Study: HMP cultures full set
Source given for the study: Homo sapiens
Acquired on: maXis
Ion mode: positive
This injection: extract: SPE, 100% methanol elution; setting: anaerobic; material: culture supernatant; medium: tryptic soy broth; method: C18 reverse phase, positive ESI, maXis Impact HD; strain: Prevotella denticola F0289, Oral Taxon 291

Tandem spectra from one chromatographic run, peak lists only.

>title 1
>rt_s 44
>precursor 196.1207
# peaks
84.0774|8.4
101.1071|7.4
113.0661|2.7
120.0798|100.0
120.9792|5.7
124.1092|5.9
129.1089|7.2
147.1175|4.9
149.0637|8.2
150.0119|6.9
153.1141|6.2
154.0742|4.0
162.9704|7.7
169.1332|6.2
172.0683|26.0
173.0653|6.4
174.9659|5.7
178.1242|6.9
180.1104|7.4
181.0692|9.2
191.0542|6.4

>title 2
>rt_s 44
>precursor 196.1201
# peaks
84.0821|4.4
96.0779|5.5
107.0695|5.3
114.0708|4.4
118.0687|8.4
120.0787|100.0
120.8493|5.3
129.1000|9.1
130.0882|6.9
130.9453|4.9
131.0479|6.0
136.0481|5.8
137.0540|5.3
144.9639|5.3
147.1205|3.5
153.0632|4.0
154.0773|6.0
157.0913|7.5
158.0114|4.2

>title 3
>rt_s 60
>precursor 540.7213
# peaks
86.0959|15.3
88.0366|11.6
102.0631|10.8
130.0468|19.5
141.0962|7.4
147.0762|31.5
156.0984|13.5
163.0708|7.4
172.0581|8.4
185.0546|12.1
201.1228|100.0
229.1131|36.5
229.1601|7.9
230.1134|25.4
242.0882|7.4
244.1279|8.4
245.0835|16.5
262.1048|22.4
274.0911|8.4
296.0629|12.8
321.1911|8.1
338.1029|10.1
343.1734|8.9
436.0940|10.8
474.1833|8.9
484.2024|7.9
505.8949|7.9
513.0906|7.9

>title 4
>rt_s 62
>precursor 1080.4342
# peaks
125.0721|11.1
144.0796|19.6
181.0732|13.2
181.0959|18.9
201.1225|31.1
202.1259|11.1
213.0881|11.4
217.0779|25.4
229.1238|12.1
245.0815|16.4
262.0999|11.8
286.1004|13.9
286.1382|20.7
354.8502|13.6
370.1754|11.8
381.1318|12.5
391.1447|15.0
399.1708|12.5
427.1718|13.6
438.3028|11.1
474.2079|11.4
485.1740|13.2
502.2071|11.8
527.2058|11.4
559.7032|12.1
625.1933|11.4
670.1976|11.8
1080.4290|100.0

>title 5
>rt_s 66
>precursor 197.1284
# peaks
103.0557|7.3
111.0454|5.3
113.9629|6.3
126.9492|7.6
129.1014|7.0
167.1509|10.3
169.1258|6.0
170.0671|4.3
174.9842|6.0
179.9563|4.6
197.1299|100.0

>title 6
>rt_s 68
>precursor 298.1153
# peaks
85.0951|7.5
86.0572|6.3
90.9768|13.4
159.9612|8.6
179.0883|9.0
181.0673|13.8
188.0635|4.5
191.0215|7.5
200.0811|11.9
225.0272|6.7
226.1228|9.0
228.1110|7.5
229.9581|6.3
234.1265|8.6
244.1766|7.1
247.0651|8.6
251.1385|7.5
262.0904|9.7
277.1154|7.1
281.0522|12.3
298.1182|100.0

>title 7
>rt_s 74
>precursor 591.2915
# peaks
101.0723|5.3
110.0697|8.4
129.0999|10.0
178.1340|14.2
179.1148|5.6
181.1328|6.1
185.0946|9.9
213.1241|5.0
217.0802|6.4
223.1553|22.2
241.1462|5.9
242.1538|6.3
244.1282|6.4
251.1493|15.5
257.1560|9.6
279.0666|4.9
314.1379|5.2
332.1457|32.9
424.7169|9.2
425.7400|6.6
426.2325|4.9
468.2241|4.9
474.2546|12.0
474.7541|6.6
508.7572|7.5
518.7833|6.7
582.2446|5.3
591.2881|100.0

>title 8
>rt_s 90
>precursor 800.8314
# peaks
223.0078|5.6
261.1221|12.8
280.0975|100.0
281.0995|4.8
282.0959|4.6
283.1074|38.8
284.1070|5.4
299.0670|9.3
304.0505|7.8
317.0823|27.5
321.0575|7.2
333.0779|4.4
335.0946|77.3
336.0919|17.6
345.0721|22.5
346.0680|4.4
363.0854|70.4
364.0893|14.1
410.1528|60.2
410.6560|18.2
415.1688|5.3
430.6663|10.2
431.0717|4.4
431.6672|4.4
534.1885|4.5
559.1882|14.8
605.1937|4.5
797.3298|4.9

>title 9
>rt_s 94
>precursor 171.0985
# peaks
84.9551|11.5
86.0965|9.1
97.0579|7.2
98.9998|4.3
100.0782|6.0
125.9944|5.3
131.9293|10.3
132.0009|6.5
134.9439|4.3
150.0130|6.2
171.0986|100.0

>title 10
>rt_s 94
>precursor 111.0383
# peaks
77.9991|12.0
81.9389|9.0
82.0664|10.5
87.0051|100.0
88.0215|32.5
91.0289|11.5
95.9813|14.5
96.0076|89.0
97.0263|31.0
99.0117|24.5
100.1051|6.5
109.0326|16.5

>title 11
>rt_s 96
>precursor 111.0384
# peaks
77.0148|7.8
79.0178|7.8
87.0037|100.0
87.0647|8.8
88.0228|55.5
96.0097|31.8
97.0268|28.6
105.0133|16.9
108.0160|12.0

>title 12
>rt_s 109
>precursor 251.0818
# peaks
86.0954|25.7
120.0460|13.5
120.0791|11.0
129.1004|8.9
133.9567|9.7
138.0807|7.2
158.0119|9.7
162.9783|10.5
166.0964|8.0
168.9467|10.5
207.0425|19.8
211.1412|4.6
211.9868|12.2
212.9595|8.0
214.9805|13.5
225.0473|18.6
230.0041|12.7
230.1089|6.8
232.2050|12.2
251.0789|100.0

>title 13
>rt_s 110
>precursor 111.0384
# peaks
79.0196|24.7
87.0041|100.0
88.0227|70.9
96.0100|60.4
97.0285|10.9
100.0313|21.5
105.0123|27.6

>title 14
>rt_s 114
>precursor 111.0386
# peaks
79.0177|19.3
81.0151|9.0
82.9941|5.0
86.9815|7.5
87.0031|100.0
88.0231|60.1
96.0098|48.0
97.0270|17.1

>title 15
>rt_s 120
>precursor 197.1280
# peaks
86.0970|8.8
127.0870|9.2
131.9728|15.7
144.9650|8.4
149.9607|8.4
150.0888|13.7
154.9859|11.6
155.9942|8.8
158.9695|10.8
169.1322|25.7
176.0158|13.3
197.1258|100.0

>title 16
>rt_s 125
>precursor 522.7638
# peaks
84.0833|15.3
86.0955|87.5
87.1045|10.0
129.1010|31.1
130.0503|8.8
148.0606|41.8
157.0972|11.6
199.0692|10.0
235.0911|32.5
240.1381|10.7
242.1422|13.9
314.1331|13.5
332.1456|100.0
333.1563|13.7
343.2151|12.5
352.1500|9.3
356.1855|14.6
378.4344|9.3
391.7301|15.1
405.7203|20.0
406.2166|19.7
420.2098|8.8
449.2390|11.4
472.2462|20.9
513.7651|11.1
517.0482|9.7
521.1536|13.0
522.7648|30.4

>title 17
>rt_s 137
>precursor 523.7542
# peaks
84.0792|12.5
86.0949|15.5
110.0702|20.7
120.0796|5.8
129.0669|7.3
129.1043|12.6
133.0617|9.2
136.0740|9.9
175.1138|5.7
183.1479|10.0
199.1066|9.4
203.1005|7.6
213.1254|10.8
217.1185|100.0
218.1224|13.1
227.1141|13.8
229.1145|9.1
231.0958|5.8
244.0906|8.3
244.1217|7.4
245.1140|16.0
263.1389|7.0
314.1747|19.8
337.1555|5.5
473.2223|5.6
486.2231|6.8
487.2037|6.0
514.7433|14.4

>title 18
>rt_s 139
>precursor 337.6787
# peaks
84.0434|10.4
91.0542|2.6
119.0465|2.1
130.0497|16.6
136.0766|10.6
143.1173|74.7
144.1196|6.1
147.0769|17.2
164.0927|2.7
166.0933|2.4
171.1117|16.6
202.1231|2.7
227.1034|9.9
233.1284|14.1
234.1312|3.7
244.1288|100.0
245.1328|13.1
246.1350|3.3
261.1251|6.9
262.1253|2.5
268.1652|4.3
330.1868|2.7

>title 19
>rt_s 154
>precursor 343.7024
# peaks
86.0948|17.5
112.0851|23.0
113.0687|5.8
116.0710|19.5
120.0793|7.0
127.0847|9.3
132.0999|11.1
138.0897|5.4
140.0827|5.8
142.0969|51.5
152.0811|6.0
155.0816|10.0
156.0951|8.2
157.1077|12.4
169.1065|30.2
172.1063|6.2
183.1510|7.9
186.1363|19.4
197.1033|7.7
214.1285|37.0
217.1330|6.5
225.0907|7.4
229.1536|100.0
230.1573|11.1
231.1740|6.7
251.1527|5.9
301.0906|5.6
311.1792|11.1

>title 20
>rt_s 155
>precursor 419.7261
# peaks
86.0955|7.4
116.0695|3.4
120.0799|6.2
127.0866|11.4
133.0611|4.0
138.1263|2.9
155.0817|24.5
156.0809|2.2
183.1492|13.9
211.1470|2.3
213.0870|10.9
217.1332|24.4
230.1133|100.0
231.1165|8.9
240.1689|7.2
245.1287|14.1
246.1339|3.1
252.1331|8.7
253.1341|2.1
268.1651|2.0
285.1933|2.5
337.2246|31.3
338.2224|5.3
339.2272|2.2
365.2178|33.0
366.2206|4.5
399.2032|7.7
400.2045|3.3

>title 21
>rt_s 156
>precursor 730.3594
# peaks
84.0808|3.7
120.0791|3.3
129.1008|4.0
130.0858|2.6
147.1128|9.4
155.0810|1.5
167.0814|9.6
215.0826|2.5
217.1339|12.5
218.1347|2.7
226.1535|3.9
229.1532|5.1
243.0784|1.7
244.1643|24.6
245.1267|2.8
245.1660|2.6
257.0939|1.6
331.1579|1.2
340.1339|3.9
341.1819|1.8
376.2227|10.2
377.2277|2.3
391.2316|1.3
392.2403|1.2
428.2152|1.9
484.2766|2.7
728.4030|5.6
730.3594|100.0

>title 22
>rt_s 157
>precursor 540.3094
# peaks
86.0962|18.8
141.0992|4.2
155.1178|7.6
183.1110|8.5
183.1521|5.7
195.1110|9.6
200.1389|58.6
201.1342|4.2
211.1437|7.0
215.1379|100.0
216.1419|10.0
226.1218|4.8
228.1334|18.1
230.1156|5.2
308.1940|6.0
312.1919|4.0
316.1850|7.2
324.1805|5.0
340.1650|4.7
391.2356|7.8
409.2419|5.1
417.7411|10.3
418.2415|5.0
418.7390|4.2
427.2541|10.7
440.2485|4.1
519.2958|4.6
537.3028|7.0

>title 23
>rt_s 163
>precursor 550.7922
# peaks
86.0956|4.9
116.0715|6.0
120.0789|9.4
127.0868|9.7
133.0600|7.4
136.0751|34.9
137.0792|4.3
155.0805|30.0
172.1105|3.8
183.1483|16.2
213.0850|11.8
217.1325|22.9
218.1334|3.5
229.1550|5.7
230.1122|100.0
231.1153|11.1
235.1418|10.8
240.1719|4.6
245.1268|16.0
252.1324|8.5
263.1387|14.4
264.1432|4.4
337.2226|14.9
338.2212|4.1
360.1903|6.6
365.2164|17.1
399.2001|5.2
464.2890|3.6

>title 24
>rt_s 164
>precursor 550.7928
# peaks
86.0949|2.9
110.0711|3.2
116.0718|3.8
120.0800|4.7
127.0862|6.3
136.0751|25.5
155.0795|16.1
167.1148|3.4
183.1491|4.3
195.1133|3.5
211.1429|4.0
213.0851|11.5
215.1367|4.1
217.1302|17.5
229.1506|4.7
230.1125|100.0
231.0978|5.3
231.1118|6.9
235.1434|16.3
240.1695|4.8
245.1188|6.7
252.1372|9.6
263.1398|12.1
302.1382|3.4
337.2239|13.1
365.2158|21.7
366.2184|5.6
507.2589|3.0

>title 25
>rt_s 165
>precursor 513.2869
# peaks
84.0408|5.1
86.0926|7.2
116.0685|8.1
120.0794|17.3
126.0536|7.9
148.0629|7.8
167.1104|6.6
171.1495|46.5
181.0937|5.2
195.1130|9.2
199.1206|7.5
199.1461|20.5
200.1528|5.2
209.0913|6.2
217.1321|18.2
218.1394|8.0
227.0993|7.6
229.1539|8.6
245.1131|100.0
246.1151|18.2
292.1640|9.1
342.1824|17.1
355.1622|15.0
427.2671|5.5
455.2579|13.3
472.2913|8.7
486.2664|7.0
511.2567|6.9

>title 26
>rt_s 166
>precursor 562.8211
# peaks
84.0433|10.4
118.0855|39.2
120.0798|28.8
126.0543|8.4
171.1485|70.6
195.1132|10.9
199.1076|31.9
199.1436|45.2
217.1331|30.6
227.1021|51.5
229.1168|11.5
245.1251|23.2
247.1276|9.5
292.1642|23.3
326.1705|14.0
340.6920|21.6
341.1942|9.0
342.1799|28.2
343.1827|7.7
344.1811|100.0
345.1833|17.8
391.2181|10.9
391.7193|7.4
405.2117|20.5
405.7151|9.6
427.2708|8.5
455.2662|26.5
472.2924|9.6

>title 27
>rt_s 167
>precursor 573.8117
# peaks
86.0965|3.3
120.0804|3.9
127.0803|2.8
155.0806|5.5
169.1314|2.8
171.1496|18.6
172.1510|2.8
187.1050|3.4
188.1407|3.6
199.1434|19.3
215.1371|11.3
217.1319|4.5
219.1474|2.9
229.1570|10.2
230.1103|5.0
245.1175|5.2
247.1436|4.5
344.1783|3.7
402.2021|3.2
425.2107|4.1
425.7043|3.2
426.2191|11.2
426.7175|7.4
474.7430|100.0
475.2447|53.9
475.7413|12.0
480.2572|4.7
508.2396|4.5

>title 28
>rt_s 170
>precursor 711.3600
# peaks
110.0718|17.2
120.0810|26.9
181.0971|16.7
183.1459|23.4
187.0988|16.9
199.1024|18.3
212.1401|20.4
229.1552|18.5
268.1635|18.0
277.1331|17.2
278.1539|38.2
280.1615|16.7
295.1814|17.7
323.1707|47.0
331.1574|46.2
349.2234|18.3
385.7006|14.8
395.2289|16.1
428.2141|100.0
429.2094|28.2
526.2711|16.9
546.2778|19.4
599.3177|19.1
698.3727|22.3
698.4180|15.1
699.3987|17.5
708.3035|15.3
708.3511|16.9

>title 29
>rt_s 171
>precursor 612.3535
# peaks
84.0456|14.9
86.0933|15.0
116.0706|9.7
120.0793|15.9
171.1491|26.2
174.0670|100.0
197.1306|14.2
199.1077|14.5
199.1447|43.2
200.1530|15.6
209.0933|14.5
215.1392|10.4
227.0948|10.4
245.1140|40.7
259.1562|33.1
287.1491|98.8
288.1520|20.0
298.2124|14.7
326.2100|10.8
327.1997|10.6
344.1820|57.7
345.1943|10.8
385.2417|11.2
395.2552|12.9
455.2601|21.8
464.2851|18.8
492.2773|10.4
583.3265|23.9

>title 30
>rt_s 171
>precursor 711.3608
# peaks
86.0990|45.1
98.0596|18.6
120.0780|35.2
126.0511|22.7
167.1166|29.2
181.0970|61.0
182.0938|17.0
195.1138|40.2
196.1199|17.8
217.0783|18.9
227.1162|24.2
229.1550|20.5
244.1134|21.6
251.1487|17.0
278.1446|24.6
296.1719|18.2
298.1676|19.3
323.1669|17.4
326.2072|36.7
331.1623|32.2
391.2339|36.7
428.2117|100.0
429.2105|18.2
442.7389|17.0
526.2650|22.0
576.2871|19.7
599.3241|20.1
709.2870|33.7

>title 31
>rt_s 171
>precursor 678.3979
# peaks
86.0952|5.2
116.0688|9.5
126.0590|3.3
156.0738|4.5
183.0895|6.2
183.1462|8.4
185.1069|22.1
195.0888|16.0
196.0963|3.3
211.1435|29.2
212.1177|78.2
213.1210|8.7
215.1418|3.7
223.0864|15.9
229.1547|6.2
240.1145|6.0
280.1817|13.6
285.1628|4.9
324.2274|3.9
325.1999|21.1
326.2065|35.7
341.1712|5.7
353.1944|46.7
354.1997|14.3
360.1846|4.3
563.3350|19.9
564.3357|6.4
678.3964|100.0

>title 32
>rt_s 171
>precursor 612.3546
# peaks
86.0984|10.3
116.0726|9.0
118.0841|7.3
120.0789|8.1
169.1274|6.5
174.0653|100.0
175.0699|19.5
199.1429|18.1
200.1429|12.1
217.1285|10.5
227.1017|9.0
228.0974|10.7
229.1297|6.6
229.1517|14.9
245.1131|15.7
259.1528|20.4
260.1490|11.5
286.1762|6.0
287.1537|55.3
294.1658|6.6
298.2101|9.0
326.1738|6.9
344.1796|19.7
356.1859|6.8
427.2696|6.8
455.2652|6.9
463.2160|6.3
583.3311|10.5

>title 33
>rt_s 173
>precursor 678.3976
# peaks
116.0699|24.0
120.0786|17.8
183.1490|26.7
185.1053|21.7
195.0915|20.9
211.1398|18.9
212.1174|100.0
219.1299|11.4
223.0842|16.4
224.0982|11.4
226.1238|20.3
229.1187|15.0
229.1553|26.2
237.1246|16.4
240.1136|12.3
312.1726|14.5
325.2024|15.3
326.2074|17.6
342.1884|15.6
351.1846|10.9
353.1977|51.3
354.2031|14.8
379.1637|12.3
410.2279|10.9
413.2390|12.5
563.3388|20.6
564.3375|19.2
678.4016|90.2

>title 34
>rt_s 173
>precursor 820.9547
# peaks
120.0796|21.0
156.0816|9.7
165.1057|10.5
173.1302|12.2
200.1383|44.8
212.1505|9.9
213.1257|11.0
215.1357|14.1
217.1251|12.4
219.1471|9.7
228.1317|20.7
229.1553|15.5
263.1285|21.8
263.1500|24.9
281.2296|12.2
325.1828|10.8
360.1878|52.5
446.2751|11.9
529.2988|21.5
637.3093|9.9
698.1960|9.9
707.3946|100.0
707.8156|9.9
707.8921|70.5
708.3965|21.8
818.4338|17.1
819.4405|12.2
820.9597|14.4

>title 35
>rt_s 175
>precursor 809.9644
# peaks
86.0897|3.6
126.0502|4.2
155.0865|4.8
169.1295|4.2
183.1498|6.6
197.1268|5.5
200.1389|4.8
212.1491|3.9
229.1514|4.4
230.1149|4.4
249.1573|4.6
263.1363|15.7
264.1388|6.3
296.2009|3.8
312.1984|4.9
327.2058|3.6
342.1727|7.1
360.1929|100.0
361.1929|19.8
362.2009|7.2
376.1884|4.6
383.2453|5.1
459.2613|5.0
610.3577|4.6
620.3534|3.9
638.3625|3.9
699.3378|3.6
717.3752|4.0

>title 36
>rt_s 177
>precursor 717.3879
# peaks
115.0839|18.1
120.0795|18.6
164.0579|22.9
167.0807|19.0
167.1143|26.7
169.1270|40.0
214.0855|20.0
229.1571|19.5
230.1561|25.2
244.1265|23.8
245.1081|100.0
259.1440|20.5
292.1385|21.4
310.1381|25.7
314.1971|23.3
335.1911|18.1
360.1944|24.8
381.2016|21.4
411.2205|22.4
446.2348|20.5
477.3338|19.0
488.1657|20.0
508.2798|26.2
583.3318|43.8
585.3142|22.4
607.3392|34.3
628.6675|23.8
634.3594|19.0

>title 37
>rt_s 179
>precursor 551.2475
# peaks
120.0811|2.8
144.0417|3.6
148.0702|3.5
184.0781|3.4
208.0838|5.8
215.1078|4.4
255.1093|9.9
277.0945|3.0
283.1126|3.9
285.0641|2.9
295.1102|5.8
305.0927|4.0
307.0288|3.0
311.0587|3.6
341.1099|5.8
344.0255|2.9
397.1595|4.0
420.1554|11.2
438.1592|8.0
439.1628|4.4
493.2328|3.0
501.6803|3.5
506.9972|5.6
531.9496|3.9
533.2342|10.4
534.2423|4.1
548.2961|2.9
551.2474|100.0

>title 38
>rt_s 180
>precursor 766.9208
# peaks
86.0958|15.4
120.0759|31.7
169.1313|100.0
183.1243|24.6
197.1296|25.2
217.1324|42.0
227.1068|14.0
229.1206|15.4
229.1561|25.6
245.1264|41.3
247.1298|14.3
266.1154|20.5
310.1405|44.0
342.1812|38.9
344.1800|77.8
345.1861|21.5
381.2107|36.5
409.2031|26.3
410.2191|19.5
480.2857|28.7
508.2701|54.2
509.2869|26.6
583.3265|30.4
584.3335|15.7
585.7749|17.1
607.3438|91.1
608.3426|18.8
764.3290|14.3

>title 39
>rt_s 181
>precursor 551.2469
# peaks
95.0065|8.9
104.0558|9.2
133.9691|10.8
141.0455|7.4
143.9985|7.6
158.1174|10.3
178.0800|8.7
200.1470|8.4
219.0733|10.0
223.0807|7.6
227.0958|11.1
247.9334|10.8
255.1106|11.3
263.1440|7.6
268.0846|7.4
283.1030|12.6
323.1280|7.6
347.2321|7.4
354.0238|9.2
410.1723|11.8
438.1544|14.7
470.9840|7.9
472.7411|8.2
522.5723|8.7
526.9991|11.6
533.2300|19.2
536.9240|7.9
551.2474|100.0

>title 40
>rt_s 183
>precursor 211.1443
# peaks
84.9580|64.7
86.0980|66.7
114.0846|62.7
115.0917|37.3
127.0770|37.3
133.9875|43.1
137.0667|56.8
138.1300|78.4
140.1413|43.1
146.0243|58.8
154.0616|49.0
155.1483|51.0
171.9896|49.0
172.9495|29.4
181.0302|52.9
183.1459|100.0
189.0358|54.9
194.9846|76.5

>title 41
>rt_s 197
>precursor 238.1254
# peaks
83.0692|4.0
90.9750|10.7
105.0322|8.1
126.0814|11.7
141.0927|9.1
154.0664|6.0
164.0664|10.1
179.0833|7.7
180.0796|8.1
186.9901|7.4
208.0835|9.1
214.0381|12.4
220.1136|7.0
221.1427|7.4
225.0164|7.4
232.9646|7.0
238.1236|100.0

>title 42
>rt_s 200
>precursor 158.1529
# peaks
74.9291|8.0
90.9783|19.8
106.9891|17.5
125.0054|9.5
126.0437|9.5
130.0635|21.3
143.0202|8.7
158.1519|100.0

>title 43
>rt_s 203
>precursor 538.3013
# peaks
115.0476|7.8
128.0707|13.7
169.0753|100.0
170.0775|26.2
172.0330|8.1
181.0983|19.4
182.0992|14.1
183.0890|15.3
198.1174|8.4
235.1083|8.1
239.1548|20.6
245.9533|7.8
309.0356|10.6
312.8990|7.8
319.9390|8.8
356.8999|8.4
391.0411|8.1
393.1787|8.8
395.2271|69.7
395.4871|22.5
395.9898|8.1
396.2423|23.8
425.2208|8.4
433.9477|9.7
498.4986|18.4
522.9542|8.8
535.3101|8.8
538.3059|23.4

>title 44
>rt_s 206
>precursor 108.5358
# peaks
77.9948|26.3
86.0056|12.4
87.0039|100.0
96.0082|42.4
105.0161|17.1
107.0174|5.5

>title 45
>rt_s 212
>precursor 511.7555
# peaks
107.0845|11.0
114.9661|9.6
123.1259|11.0
124.9373|8.1
134.9971|8.1
145.1058|15.4
147.1178|10.7
161.0099|8.8
184.9214|11.0
224.9142|9.9
233.0359|8.1
276.9622|10.3
279.0391|10.7
304.9980|9.9
347.0668|12.5
350.8901|10.3
365.0899|10.3
371.1360|11.0
408.1322|11.8
435.9749|8.5
468.1464|8.8
481.0916|9.2
491.2434|17.3
500.0316|9.2
500.2388|100.0
500.7448|72.8
501.3260|10.7
507.5042|8.8

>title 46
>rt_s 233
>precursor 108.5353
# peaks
76.9951|7.0
86.0040|14.2
87.0037|100.0
88.0230|7.2
95.0107|9.8
96.0082|34.3
105.0145|10.1
106.0141|7.7

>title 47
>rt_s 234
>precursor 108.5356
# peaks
76.9983|15.8
86.0051|16.4
87.0031|58.2
90.8943|12.7
90.9216|15.8
95.0114|39.4
95.9925|15.1
96.0092|100.0
98.0179|18.2
107.0219|14.6

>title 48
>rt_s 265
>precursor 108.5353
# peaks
86.0054|12.9
87.0022|44.4
90.9497|11.3
95.0103|13.7
96.0084|100.0
99.9461|8.9

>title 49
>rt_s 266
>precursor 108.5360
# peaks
78.0059|27.5
87.0028|100.0
88.0163|20.3
95.0527|12.3
95.1065|9.4
96.0082|42.7
105.0118|22.5

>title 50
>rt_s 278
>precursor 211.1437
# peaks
74.9262|4.0
86.0962|27.6
127.0898|12.2
129.9321|14.7
131.9321|8.5
136.0067|4.2
143.9885|8.2
151.0054|7.2
151.0469|4.7
153.0640|5.2
153.0846|6.7
155.1552|6.7
159.0080|11.7
169.9535|4.7
170.8506|6.2
173.0060|5.2
173.0508|7.5
186.9524|5.7
187.0708|7.2
211.1412|100.0

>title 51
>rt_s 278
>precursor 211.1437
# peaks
86.0948|26.7
97.9867|3.8
114.0968|11.3
138.1250|5.5
149.9370|3.1
153.0636|7.9
155.0763|6.7
165.9975|4.6
169.9246|7.0
170.1007|3.4
170.9514|5.8
175.1063|8.9
183.1544|7.5
190.9855|6.5
197.1339|7.5
211.1456|100.0
